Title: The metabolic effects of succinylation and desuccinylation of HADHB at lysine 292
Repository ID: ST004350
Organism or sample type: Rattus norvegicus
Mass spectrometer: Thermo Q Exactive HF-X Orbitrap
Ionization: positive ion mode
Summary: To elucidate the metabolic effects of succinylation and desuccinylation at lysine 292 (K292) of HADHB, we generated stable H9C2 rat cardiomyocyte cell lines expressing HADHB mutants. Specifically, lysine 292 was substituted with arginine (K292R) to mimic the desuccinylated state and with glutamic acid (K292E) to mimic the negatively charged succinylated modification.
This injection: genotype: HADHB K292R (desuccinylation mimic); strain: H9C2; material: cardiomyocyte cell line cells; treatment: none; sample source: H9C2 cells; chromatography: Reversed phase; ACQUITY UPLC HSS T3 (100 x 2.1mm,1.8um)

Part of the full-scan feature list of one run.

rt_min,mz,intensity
6.46,171.1497,1.3e6
6.46,743.5761,1.1e6
6.46,80.5017,9.0e5
6.47,297.2422,4.8e6
6.47,778.5719,4.6e6
6.47,195.1232,2.8e6
6.47,723.5095,2.5e6
6.47,480.3069,1.9e6
6.47,355.0698,1.9e6
6.47,833.5847,1.3e6
6.49,329.2296,7.0e6
6.49,412.3258,6.6e6
6.49,452.2775,4.2e6
6.49,373.2554,4.1e6
6.49,546.3224,2.7e6
6.49,357.2610,1.9e6
6.49,123.1169,1.7e6
6.49,452.3129,1.6e6
6.49,198.1853,1.6e6
6.49,250.1189,1.4e6
6.49,249.2320,1.2e6
6.50,191.1065,6.6e6
6.50,351.2729,4.9e6
6.50,352.3065,4.7e6
6.50,777.5660,4.5e6
6.50,738.5416,3.1e6
6.50,522.3568,2.8e6
6.50,456.3528,2.6e6
6.50,740.5164,2.4e6
6.50,279.2316,2.1e6
6.50,257.1000,1.9e6
6.50,798.5944,1.9e6
6.50,518.3240,1.8e6
6.50,523.3579,1.6e6
6.50,775.6148,1.3e6
6.50,239.1054,1.2e6
6.50,127.1233,9.1e5
6.51,794.6063,7.2e6
6.51,468.3460,5.7e6
6.51,508.3767,4.3e6
6.51,770.5725,3.2e6
6.51,227.0637,2.1e6
6.51,371.2219,2.0e6
6.51,101.0715,1.5e6
6.51,255.0992,1.4e6
6.51,328.3206,1.4e6
6.51,278.2478,1.3e6
6.51,234.0468,1.2e6
6.52,718.5315,5.6e6
6.52,398.3258,5.1e6
6.52,105.0425,4.7e6
6.52,723.5192,3.3e6
6.52,270.2788,2.1e6
6.52,227.2012,1.9e6
6.52,79.9903,1.8e6
6.52,161.0597,1.5e6
6.52,453.2806,1.5e6
6.52,365.3397,1.3e6
6.52,83.3922,1.0e6
6.54,215.1063,5.0e6
6.54,237.1116,2.2e6
6.54,327.3385,1.5e6
6.54,171.1493,1.3e6
6.55,386.3269,2.4e6
6.55,312.3264,1.7e6
6.55,129.1277,1.6e6
6.55,115.0756,1.4e6
6.56,370.2230,5.4e6
6.56,437.3204,4.2e6
6.57,767.5808,7.5e6
6.57,729.5876,7.0e6
6.57,728.5176,1.5e6
6.57,429.1915,1.5e6
6.57,119.0900,1.1e6
6.59,780.5497,8.7e6
6.59,776.5541,8.4e6
6.59,385.2734,6.2e6
6.59,380.3187,5.9e6
6.59,813.6181,3.4e6
6.59,832.5782,2.8e6
6.59,342.2860,1.9e6
6.59,269.1756,1.8e6
6.59,90.3241,1.7e6
6.59,219.2044,1.6e6
6.59,81.6172,1.4e6
6.59,276.2060,1.4e6
6.59,175.8975,1.3e6
6.59,89.8411,1.3e6
6.60,343.2916,6.2e6
6.60,722.5036,5.9e6
6.60,769.5864,5.7e6
6.60,339.3375,4.4e6
6.60,359.2918,3.5e6
6.60,790.5638,2.9e6
6.60,195.1379,2.7e6
6.60,78.1761,2.4e6
6.60,804.5509,2.1e6
6.60,221.1542,1.4e6
6.60,401.2874,1.4e6
6.60,763.5374,1.3e6
